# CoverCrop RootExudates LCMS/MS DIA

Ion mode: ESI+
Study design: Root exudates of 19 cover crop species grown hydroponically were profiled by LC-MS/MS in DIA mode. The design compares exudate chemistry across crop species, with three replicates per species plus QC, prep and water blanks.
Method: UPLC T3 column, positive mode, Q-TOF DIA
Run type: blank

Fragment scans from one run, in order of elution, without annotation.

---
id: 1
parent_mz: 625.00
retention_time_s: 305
mzs: [84.9601, 201.0470, 279.0947, 503.2479, 97.9696, 336.1120, 301.0766, 373.1851, 459.2216, 415.2311, 371.2056, 497.2877, 457.2401, 280.0983, 98.9623, 100.0760, 140.0680, 96.9606]
intensities: [100, 64, 61, 40, 29, 22, 20, 19, 17, 16, 16, 14, 13, 12, 11, 11, 11, 11]

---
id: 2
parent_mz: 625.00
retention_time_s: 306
mzs: [84.9601, 279.0941, 201.0471, 373.1830, 336.1137, 503.2474, 97.9696, 301.0760, 497.2882, 96.9614, 459.2213, 140.0694, 415.2312, 98.9617, 371.2051, 100.0753, 349.1975, 229.1409]
intensities: [100, 63, 58, 35, 31, 25, 25, 17, 16, 14, 14, 12, 12, 11, 10, 10, 10, 10]

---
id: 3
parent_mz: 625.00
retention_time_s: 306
mzs: [84.9601, 279.0934, 201.0473, 373.1838, 97.9695, 336.1122, 497.2891, 301.0761, 503.2489, 280.0977, 140.0684, 98.9622, 100.0750, 229.1403, 91.0553, 96.9612, 229.0795, 374.1853]
intensities: [100, 59, 58, 56, 29, 24, 18, 18, 15, 11, 10, 10, 9, 9, 9, 8, 7, 7]

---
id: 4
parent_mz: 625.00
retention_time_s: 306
mzs: [84.9602, 373.1838, 279.0945, 201.0468, 97.9691, 336.1133, 301.0752, 497.2881, 98.9632, 374.1876, 140.0681, 96.9607, 229.1424, 91.0545, 503.2471, 113.0610, 280.0945, 110.0092]
intensities: [100, 82, 51, 49, 28, 21, 17, 16, 12, 12, 11, 10, 9, 9, 8, 7, 6, 6]

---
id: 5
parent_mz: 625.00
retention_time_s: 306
mzs: [373.1844, 84.9601, 279.0946, 201.0469, 97.9696, 336.1146, 301.0767, 140.0687, 374.1866, 497.2897, 100.0768, 96.9616, 349.1999, 116.9765, 113.0600, 98.9606, 280.0974, 229.1424]
intensities: [100, 98, 44, 43, 26, 16, 13, 13, 13, 10, 9, 9, 9, 8, 8, 8, 7, 7]

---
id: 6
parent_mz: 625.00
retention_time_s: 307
mzs: [373.1840, 84.9601, 279.0944, 201.0465, 97.9687, 374.1888, 301.0761, 98.9621, 140.0680, 96.9612, 280.0978, 100.0765, 113.0605, 349.1993, 497.2894, 336.1125, 285.0978, 229.1416]
intensities: [100, 77, 45, 39, 20, 16, 12, 10, 9, 8, 8, 7, 7, 7, 6, 6, 6, 5]

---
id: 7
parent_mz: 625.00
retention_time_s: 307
mzs: [373.1843, 84.9603, 279.0947, 201.0472, 97.9695, 374.1879, 301.0762, 96.9615, 113.0601, 140.0690, 280.0975, 100.0761, 98.9620, 349.1981, 116.9758, 141.9593, 229.1408, 124.0890]
intensities: [100, 63, 40, 40, 17, 14, 11, 8, 8, 7, 6, 6, 5, 5, 5, 4, 4, 4]

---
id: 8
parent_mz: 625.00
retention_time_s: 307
mzs: [373.1843, 84.9600, 279.0946, 201.0472, 374.1867, 97.9696, 301.0769, 243.0833, 113.0608, 98.9627, 96.9629, 428.2300, 116.9774, 100.0752, 280.0945, 91.0547, 140.0674, 349.2021]
intensities: [100, 55, 32, 30, 15, 15, 9, 7, 7, 7, 6, 6, 5, 5, 4, 4, 4, 4]

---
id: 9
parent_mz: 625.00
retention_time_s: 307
mzs: [373.1840, 84.9601, 279.0946, 201.0469, 374.1871, 97.9691, 243.0844, 301.0773, 428.2286, 113.0603, 140.0680, 349.2009, 98.9627, 280.1009, 100.0755, 229.1427, 96.9608, 91.0557]
intensities: [100, 52, 32, 27, 15, 14, 10, 10, 8, 6, 6, 6, 5, 5, 4, 4, 4, 4]

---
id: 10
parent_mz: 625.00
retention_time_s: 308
mzs: [373.1839, 84.9600, 279.0946, 201.0480, 97.9696, 243.0844, 374.1875, 428.2318, 301.0767, 113.0603, 98.9630, 140.0685, 100.0758, 91.0553, 116.9770, 349.2008, 229.1416, 96.9634]
intensities: [100, 59, 35, 32, 17, 15, 14, 13, 11, 8, 7, 7, 6, 6, 5, 5, 5, 5]

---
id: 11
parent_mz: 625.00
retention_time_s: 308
mzs: [373.1841, 84.9601, 279.0936, 201.0466, 243.0849, 428.2296, 97.9696, 374.1869, 301.0756, 140.0686, 96.9614, 113.0608, 100.0758, 428.7310, 229.1425, 349.1988, 91.0550, 280.0973]
intensities: [100, 84, 40, 39, 27, 22, 21, 15, 13, 9, 9, 8, 8, 8, 7, 7, 6, 6]

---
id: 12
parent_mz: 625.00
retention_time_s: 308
mzs: [84.9602, 373.1846, 279.0934, 201.0472, 243.0852, 428.2289, 97.9691, 301.0739, 140.0696, 374.1882, 98.9625, 96.9615, 428.7328, 100.0758, 203.0632, 280.0977, 91.0550, 547.8665]
intensities: [100, 69, 57, 48, 39, 28, 25, 15, 11, 11, 11, 10, 10, 9, 9, 8, 7, 7]

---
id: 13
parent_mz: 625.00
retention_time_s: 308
mzs: [84.9600, 201.0471, 279.0935, 243.0849, 373.1845, 428.2307, 97.9695, 301.0758, 428.7337, 96.9611, 280.0997, 98.9634, 140.0679, 203.0622, 349.1986, 229.1415, 100.0759, 116.9767]
intensities: [100, 59, 48, 43, 42, 37, 25, 20, 17, 13, 12, 11, 10, 10, 9, 9, 9, 8]

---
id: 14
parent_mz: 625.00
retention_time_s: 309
mzs: [84.9601, 279.0947, 201.0471, 428.2308, 243.0850, 97.9681, 373.1858, 428.7317, 301.0753, 96.9615, 140.0694, 98.9633, 203.0628, 229.1429, 91.0551, 547.8614, 349.2002, 280.0959]
intensities: [100, 58, 53, 39, 36, 24, 21, 18, 17, 13, 11, 11, 11, 9, 9, 8, 8, 8]

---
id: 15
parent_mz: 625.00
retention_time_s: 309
mzs: [84.9604, 201.0473, 279.0943, 428.2311, 243.0845, 97.9694, 301.0768, 428.7323, 96.9625, 463.3269, 140.0685, 100.0765, 203.0625, 98.9639, 229.1408, 125.0171, 91.0549, 349.1984]
intensities: [100, 55, 54, 38, 30, 26, 19, 15, 13, 12, 12, 11, 10, 10, 9, 9, 9, 9]

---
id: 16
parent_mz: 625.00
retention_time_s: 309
mzs: [84.9602, 279.0941, 201.0467, 463.3262, 428.2296, 97.9695, 301.0758, 243.0855, 125.0156, 203.0630, 100.0767, 96.9605, 229.1423, 280.0977, 547.8622, 428.7301, 140.0692, 225.0803]
intensities: [100, 58, 52, 32, 31, 23, 20, 19, 14, 12, 11, 10, 10, 10, 10, 10, 9, 9]

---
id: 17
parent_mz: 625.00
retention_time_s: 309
mzs: [84.9599, 463.3261, 279.0933, 201.0478, 97.9689, 125.0172, 428.2299, 301.0750, 464.3315, 96.9615, 203.0637, 98.9631, 280.0961, 100.0758, 243.0841, 140.0685, 547.8615, 91.0549]
intensities: [100, 76, 62, 60, 26, 18, 18, 18, 15, 13, 12, 12, 11, 11, 11, 10, 9, 8]

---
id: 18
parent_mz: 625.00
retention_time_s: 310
mzs: [463.3257, 84.9603, 279.0938, 201.0468, 464.3297, 97.9688, 125.0159, 301.0772, 203.0638, 96.9611, 140.0681, 98.9625, 280.0986, 343.1725, 91.0545, 428.2285, 547.8621, 229.1411]
intensities: [100, 83, 45, 40, 21, 20, 17, 15, 14, 10, 10, 9, 8, 8, 8, 8, 7, 6]

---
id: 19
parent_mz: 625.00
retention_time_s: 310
mzs: [463.3268, 84.9599, 279.0946, 201.0470, 464.3289, 97.9694, 125.0166, 343.1724, 301.0755, 203.0634, 225.0812, 547.8620, 140.0685, 280.0968, 100.0760, 96.9618, 349.1994, 447.1854]
intensities: [100, 51, 32, 30, 22, 12, 12, 12, 9, 8, 6, 6, 6, 6, 6, 5, 5, 4]

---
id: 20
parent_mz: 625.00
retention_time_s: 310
mzs: [463.3263, 84.9601, 201.0473, 279.0945, 464.3298, 343.1735, 97.9691, 301.0767, 125.0156, 96.9617, 547.8615, 203.0642, 447.1825, 548.3641, 349.1983, 140.0690, 100.0755, 229.1407]
intensities: [100, 41, 25, 24, 24, 22, 10, 8, 8, 6, 5, 5, 5, 5, 4, 4, 4, 4]

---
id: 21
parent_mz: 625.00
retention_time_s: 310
mzs: [463.3261, 84.9599, 343.1738, 464.3292, 279.0942, 201.0471, 97.9696, 547.8618, 301.0750, 447.1850, 125.0169, 98.9624, 344.1783, 96.9627, 140.0697, 100.0760, 548.3635, 203.0623]
intensities: [100, 28, 24, 23, 16, 14, 6, 5, 4, 4, 4, 3, 3, 3, 3, 3, 3, 3]

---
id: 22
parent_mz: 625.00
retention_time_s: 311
mzs: [463.3262, 343.1727, 464.3285, 84.9601, 279.0947, 201.0467, 97.9694, 547.8619, 301.0752, 344.1780, 461.2362, 447.1819, 465.3333, 548.3663, 125.0174, 140.0693, 96.9620, 100.0761]
intensities: [100, 24, 23, 21, 11, 10, 6, 4, 4, 4, 3, 3, 3, 3, 3, 2, 2, 2]

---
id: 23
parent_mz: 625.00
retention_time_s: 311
mzs: [463.3256, 343.1727, 464.3286, 84.9599, 279.0934, 201.0467, 461.2366, 344.1778, 97.9686, 547.8616, 301.0763, 465.3318, 548.3641, 447.1824, 96.9613, 441.3442, 140.0693]
intensities: [100, 29, 24, 19, 11, 10, 5, 5, 4, 4, 3, 3, 3, 2, 2, 2, 2]

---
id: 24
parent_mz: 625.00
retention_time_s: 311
mzs: [463.3259, 343.1733, 464.3287, 84.9602, 279.0936, 201.0468, 461.2375, 344.1770, 465.3328, 97.9687, 301.0774, 547.8633, 548.3631, 441.3466, 96.9614, 215.1274, 280.0987]
intensities: [100, 35, 23, 17, 11, 9, 7, 5, 4, 4, 4, 3, 3, 2, 2, 2, 2]

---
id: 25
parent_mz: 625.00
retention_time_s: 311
mzs: [463.3262, 343.1735, 464.3297, 84.9600, 201.0470, 461.2355, 279.0939, 344.1766, 97.9689, 215.1291, 547.8649, 465.3312, 96.9616, 301.0768, 462.2434, 349.2000, 140.0680, 100.0757]
intensities: [100, 56, 25, 22, 11, 11, 10, 7, 5, 3, 3, 3, 3, 3, 3, 2, 2, 2]

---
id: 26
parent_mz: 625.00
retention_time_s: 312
mzs: [463.3259, 343.1737, 84.9601, 464.3303, 461.2361, 279.0941, 201.0465, 344.1781, 97.9693, 462.2415, 301.0778, 215.1292, 98.9620, 369.1538, 96.9611, 547.8641, 431.1901, 280.0976]
intensities: [100, 94, 30, 24, 22, 15, 15, 13, 7, 5, 5, 4, 4, 3, 3, 3, 3, 3]

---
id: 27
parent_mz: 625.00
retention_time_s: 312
mzs: [343.1729, 463.3259, 84.9600, 461.2361, 279.0945, 464.3288, 201.0471, 344.1764, 97.9698, 462.2401, 215.1271, 96.9617, 301.0760, 431.1902, 91.0549, 349.1961, 345.1770, 229.1406]
intensities: [100, 72, 33, 30, 18, 16, 15, 14, 9, 5, 5, 5, 5, 4, 3, 3, 3, 3]

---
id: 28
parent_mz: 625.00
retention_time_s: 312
mzs: [343.1736, 463.3262, 461.2356, 84.9603, 279.0940, 201.0462, 344.1762, 464.3296, 97.9691, 462.2410, 215.1289, 301.0760, 280.0978, 96.9620, 100.0774, 431.1904, 98.9615, 349.1995]
intensities: [100, 50, 43, 41, 23, 21, 12, 11, 11, 8, 7, 7, 5, 5, 4, 4, 4, 4]

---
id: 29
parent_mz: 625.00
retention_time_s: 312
mzs: [343.1732, 461.2365, 84.9600, 463.3258, 279.0943, 201.0473, 462.2402, 344.1761, 97.9693, 301.0752, 464.3290, 96.9623, 98.9624, 349.1997, 91.0551, 229.1413, 431.1898, 483.3203]
intensities: [100, 87, 60, 35, 32, 28, 15, 14, 13, 11, 10, 8, 6, 6, 6, 5, 5, 5]

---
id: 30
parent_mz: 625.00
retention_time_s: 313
mzs: [461.2363, 343.1731, 84.9603, 279.0941, 201.0472, 462.2400, 97.9695, 463.3262, 301.0769, 349.1986, 344.1776, 96.9626, 201.1129, 547.2744, 229.1411, 473.2366, 140.0693, 280.0972]
intensities: [100, 57, 53, 31, 31, 18, 15, 15, 11, 8, 8, 7, 7, 6, 6, 6, 6, 5]

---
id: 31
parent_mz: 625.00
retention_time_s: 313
mzs: [461.2363, 84.9600, 279.0944, 343.1729, 201.0469, 462.2399, 97.9690, 301.0762, 201.1141, 547.2752, 463.3260, 349.1989, 503.2477, 331.2080, 483.3233, 140.0690, 91.0546, 280.0964]
intensities: [100, 52, 33, 28, 26, 19, 12, 8, 8, 8, 7, 7, 6, 6, 6, 6, 5, 5]

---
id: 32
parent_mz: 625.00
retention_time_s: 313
mzs: [461.2359, 84.9601, 279.0941, 201.0471, 462.2399, 97.9690, 343.1739, 547.2737, 301.0767, 331.2109, 450.2433, 403.2300, 503.2456, 96.9619, 140.0684, 229.1429, 280.0990, 349.1987]
intensities: [100, 57, 33, 33, 19, 14, 14, 12, 10, 10, 8, 7, 7, 7, 7, 6, 6, 6]

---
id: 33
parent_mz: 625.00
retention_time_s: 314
mzs: [461.2362, 84.9601, 201.0469, 279.0934, 97.9690, 547.2737, 301.0761, 462.2415, 331.2103, 450.2437, 403.2312, 503.2497, 349.1981, 140.0693, 96.9609, 229.1430, 343.1713, 100.0765]
intensities: [100, 85, 51, 49, 23, 21, 17, 17, 16, 14, 13, 12, 10, 10, 10, 9, 9, 8]

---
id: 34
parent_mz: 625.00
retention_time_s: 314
mzs: [84.9601, 461.2367, 279.0941, 201.0479, 450.2428, 97.9686, 547.2735, 301.0767, 503.2472, 331.2094, 403.2321, 98.9632, 349.2003, 96.9617, 140.0686, 415.2306, 462.2393, 100.0762]
intensities: [100, 67, 56, 49, 24, 22, 22, 19, 15, 14, 13, 13, 13, 12, 11, 10, 10, 9]

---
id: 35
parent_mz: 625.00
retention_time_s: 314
mzs: [84.9599, 201.0469, 279.0947, 461.2372, 450.2447, 97.9690, 503.2466, 547.2738, 301.0774, 331.2114, 403.2311, 349.1974, 415.2301, 96.9614, 98.9633, 457.2406, 100.0767, 450.7446]
intensities: [100, 59, 59, 37, 29, 27, 24, 24, 21, 18, 15, 15, 13, 12, 12, 10, 10, 10]

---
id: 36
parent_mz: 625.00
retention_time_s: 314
mzs: [84.9600, 279.0945, 201.0471, 450.2423, 503.2457, 97.9696, 415.2320, 331.2098, 301.0768, 450.7444, 349.1988, 547.2714, 96.9626, 461.2354, 229.1434, 140.0695, 457.2390, 91.0552]
intensities: [100, 61, 46, 37, 28, 24, 17, 16, 16, 15, 15, 12, 12, 12, 11, 11, 10, 10]

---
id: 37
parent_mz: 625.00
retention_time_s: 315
mzs: [84.9600, 201.0467, 279.0942, 450.2432, 503.2462, 97.9689, 450.7451, 331.2103, 415.2310, 349.1995, 301.0756, 96.9615, 359.2054, 98.9631, 280.0971, 100.0754, 91.0547, 457.2390]
intensities: [100, 54, 53, 52, 34, 24, 20, 20, 19, 16, 15, 14, 14, 13, 10, 10, 10, 9]

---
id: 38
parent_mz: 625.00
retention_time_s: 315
mzs: [84.9604, 279.0946, 201.0462, 450.2439, 503.2460, 97.9688, 331.2087, 450.7458, 359.2053, 415.2320, 301.0761, 349.1976, 457.2385, 140.0688, 98.9618, 100.0759, 96.9626, 229.1419]
intensities: [100, 56, 49, 49, 30, 23, 19, 19, 18, 17, 17, 16, 13, 11, 11, 9, 9, 8]

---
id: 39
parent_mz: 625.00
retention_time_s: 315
mzs: [84.9601, 279.0937, 201.0465, 450.2427, 331.2092, 97.9683, 503.2474, 359.2045, 301.0778, 349.1992, 450.7434, 457.2366, 415.2301, 100.0755, 140.0696, 96.9617, 116.9780, 280.0950]
intensities: [100, 53, 52, 42, 27, 24, 23, 21, 19, 17, 16, 13, 12, 11, 10, 10, 10, 9]

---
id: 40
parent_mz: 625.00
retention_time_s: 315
mzs: [84.9600, 279.0939, 201.0467, 331.2087, 450.2429, 97.9690, 359.2045, 301.0760, 349.2000, 503.2461, 450.7452, 457.2383, 140.0688, 96.9613, 280.0970, 100.0758, 415.2289, 364.2554]
intensities: [100, 57, 48, 31, 27, 26, 25, 19, 17, 16, 13, 12, 11, 10, 9, 8, 7, 7]

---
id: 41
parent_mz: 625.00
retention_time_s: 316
mzs: [84.9601, 279.0943, 201.0475, 331.2091, 97.9695, 359.2040, 349.1990, 301.0751, 450.2432, 96.9613, 382.1185, 364.2591, 140.0693, 100.0764, 116.9770, 280.0976, 450.7473, 503.2503]
intensities: [100, 62, 59, 48, 25, 22, 19, 14, 14, 13, 12, 11, 10, 10, 9, 8, 8, 8]

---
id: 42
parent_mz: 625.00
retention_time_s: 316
mzs: [84.9597, 279.0938, 201.0472, 331.2093, 97.9684, 301.0758, 349.1972, 96.9617, 98.9627, 364.2562, 359.2041, 450.2408, 100.0759, 382.1184, 140.0689, 91.0542, 229.1426, 604.4005]
intensities: [100, 60, 56, 50, 24, 20, 16, 13, 13, 12, 12, 11, 11, 11, 11, 10, 9, 9]

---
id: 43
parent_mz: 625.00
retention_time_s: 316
mzs: [84.9599, 331.2090, 279.0938, 201.0469, 97.9693, 301.0764, 382.1188, 349.1976, 364.2578, 96.9610, 98.9630, 140.0691, 359.2042, 604.4045, 351.2195, 100.0762, 116.9772, 229.1404]
intensities: [100, 55, 54, 49, 27, 17, 16, 15, 13, 11, 11, 11, 11, 10, 10, 9, 8, 7]

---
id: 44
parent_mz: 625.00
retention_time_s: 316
mzs: [84.9600, 201.0471, 331.2091, 279.0943, 97.9693, 382.1191, 349.1995, 301.0771, 351.2214, 96.9615, 364.2562, 98.9624, 280.0970, 604.4072, 100.0756, 140.0682, 229.1453, 332.2145]
intensities: [100, 56, 56, 54, 30, 19, 19, 16, 13, 12, 12, 9, 9, 9, 9, 8, 8, 8]

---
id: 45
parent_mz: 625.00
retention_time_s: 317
mzs: [84.9602, 201.0471, 279.0938, 331.2092, 382.1184, 97.9694, 301.0772, 349.1986, 351.2206, 604.4039, 280.0983, 96.9617, 98.9624, 140.0690, 604.9091, 287.1083, 100.0765, 332.2144]
intensities: [100, 63, 58, 55, 28, 26, 19, 18, 14, 14, 13, 12, 12, 11, 11, 10, 10, 9]

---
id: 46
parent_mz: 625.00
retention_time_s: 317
mzs: [84.9599, 331.2096, 201.0467, 279.0944, 97.9694, 382.1190, 351.2233, 301.0761, 349.1993, 287.1107, 604.4018, 96.9619, 347.1820, 332.2122, 140.0685, 100.0754, 141.9619, 604.9069]
intensities: [100, 68, 53, 49, 28, 25, 18, 17, 15, 13, 13, 12, 11, 10, 9, 8, 8, 8]

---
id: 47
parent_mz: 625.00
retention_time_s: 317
mzs: [84.9599, 331.2089, 279.0944, 201.0466, 97.9694, 382.1190, 301.0767, 604.4039, 417.2108, 287.1083, 351.2204, 349.1989, 96.9619, 98.9629, 280.0982, 347.1821, 229.1420, 140.0677]
intensities: [100, 73, 66, 61, 24, 23, 21, 16, 15, 15, 14, 14, 13, 11, 11, 11, 10, 10]

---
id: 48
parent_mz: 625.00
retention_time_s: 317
mzs: [84.9600, 331.2097, 279.0936, 201.0470, 97.9691, 417.2091, 287.1121, 301.0762, 382.1178, 604.4031, 349.1992, 351.2227, 96.9626, 229.1420, 100.0764, 332.2136, 98.9623, 604.9110]
intensities: [100, 79, 55, 54, 23, 23, 20, 19, 18, 16, 16, 15, 13, 11, 10, 10, 9, 9]

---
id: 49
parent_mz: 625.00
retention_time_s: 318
mzs: [84.9599, 331.2097, 279.0937, 201.0468, 417.2103, 604.4059, 97.9689, 301.0767, 287.1116, 349.1992, 604.9039, 332.2114, 96.9615, 100.0756, 98.9627, 280.0977, 347.1834, 91.0552]
intensities: [100, 91, 59, 56, 32, 27, 24, 18, 16, 16, 15, 14, 12, 12, 12, 10, 9, 9]

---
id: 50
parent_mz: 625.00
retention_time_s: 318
mzs: [84.9603, 331.2097, 279.0937, 201.0465, 417.2113, 604.4043, 97.9689, 604.9074, 301.0769, 287.1119, 349.1971, 332.2139, 100.0767, 140.0695, 280.1001, 347.1803, 98.9615, 351.2180]
intensities: [100, 81, 55, 54, 38, 31, 22, 21, 18, 13, 12, 12, 11, 10, 9, 8, 8, 8]

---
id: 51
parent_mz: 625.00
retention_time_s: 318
mzs: [84.9599, 331.2096, 279.0942, 201.0472, 417.2095, 604.4042, 97.9693, 604.9055, 301.0779, 349.1996, 332.2130, 96.9622, 140.0679, 280.0984, 100.0764, 418.2146, 351.2163, 98.9606]
intensities: [100, 93, 65, 57, 53, 30, 23, 22, 19, 14, 14, 12, 12, 10, 10, 9, 9, 9]

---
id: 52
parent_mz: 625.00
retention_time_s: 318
mzs: [84.9602, 331.2097, 417.2098, 279.0939, 201.0467, 604.4059, 604.9074, 97.9692, 301.0768, 332.2140, 349.1983, 100.0768, 140.0688, 418.2122, 229.1419, 96.9613, 287.1118, 280.0983]
intensities: [100, 99, 63, 55, 52, 31, 25, 24, 16, 14, 12, 10, 10, 10, 10, 9, 8, 8]

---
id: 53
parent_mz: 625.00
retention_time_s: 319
mzs: [84.9600, 331.2099, 417.2090, 279.0937, 201.0467, 604.4039, 97.9695, 301.0753, 604.9061, 349.1982, 332.2131, 476.3118, 96.9622, 418.2156, 98.9626, 100.0766, 280.0963, 333.2119]
intensities: [100, 92, 65, 61, 56, 25, 24, 18, 18, 14, 13, 13, 12, 11, 11, 11, 10, 10]

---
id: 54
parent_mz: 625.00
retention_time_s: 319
mzs: [84.9602, 331.2097, 417.2104, 279.0944, 201.0470, 97.9695, 604.4031, 604.9063, 476.3123, 301.0754, 333.2138, 418.2145, 332.2135, 472.2578, 140.0694, 91.0562, 96.9617, 329.1961]
intensities: [100, 80, 64, 51, 49, 24, 21, 18, 16, 16, 12, 12, 11, 11, 10, 9, 9, 9]

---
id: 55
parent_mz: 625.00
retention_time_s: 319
mzs: [84.9600, 331.2089, 201.0466, 279.0949, 417.2101, 97.9692, 476.3115, 301.0755, 604.4030, 472.2548, 96.9627, 332.2128, 604.9073, 349.1960, 100.0768, 333.2114, 91.0546, 140.0685]
intensities: [100, 83, 56, 56, 55, 24, 22, 17, 16, 14, 14, 12, 11, 11, 10, 10, 10, 9]

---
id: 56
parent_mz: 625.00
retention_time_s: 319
mzs: [84.9600, 331.2095, 201.0465, 279.0937, 417.2095, 476.3108, 472.2561, 301.0765, 97.9687, 100.0763, 349.1960, 96.9619, 472.7596, 280.0965, 333.2145, 329.1939, 332.2120, 604.4043]
intensities: [100, 88, 65, 57, 33, 29, 21, 20, 20, 12, 12, 11, 11, 11, 11, 10, 10, 9]

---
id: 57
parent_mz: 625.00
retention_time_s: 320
mzs: [84.9601, 331.2102, 279.0938, 201.0469, 97.9691, 472.2553, 476.3115, 417.2107, 301.0766, 96.9616, 472.7589, 349.1983, 280.0977, 100.0758, 98.9623, 329.1940, 332.2166, 505.2610]
intensities: [100, 88, 69, 66, 26, 25, 23, 20, 20, 14, 13, 13, 13, 11, 11, 11, 11, 10]

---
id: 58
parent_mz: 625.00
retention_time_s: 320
mzs: [84.9601, 331.2097, 279.0945, 201.0475, 472.2553, 97.9697, 476.3116, 472.7597, 505.2648, 301.0756, 349.1994, 96.9618, 332.2144, 91.0547, 98.9624, 140.0684, 229.1416, 475.3266]
intensities: [100, 78, 60, 59, 36, 25, 21, 19, 17, 15, 13, 13, 11, 10, 10, 10, 9, 9]

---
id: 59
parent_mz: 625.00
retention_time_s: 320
mzs: [84.9600, 331.2100, 279.0952, 97.9688, 201.0473, 472.2572, 96.9614, 58.0656, 472.7593, 100.0755, 301.0763, 505.2630, 55.9352, 98.9626, 77.0390, 60.9869, 472.2731, 91.0542]
intensities: [100, 22, 21, 18, 18, 15, 9, 9, 8, 8, 8, 8, 7, 7, 6, 5, 5, 5]

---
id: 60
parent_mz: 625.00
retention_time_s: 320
mzs: [84.9602, 279.0944, 331.2091, 201.0475, 472.2560, 505.2641, 472.7597, 97.9685, 301.0760, 475.3261, 349.1989, 329.1930, 397.1835, 98.9625, 476.3147, 96.9610, 140.0668, 91.0545]
intensities: [100, 64, 61, 60, 54, 32, 25, 21, 19, 15, 14, 13, 12, 12, 11, 10, 10, 9]
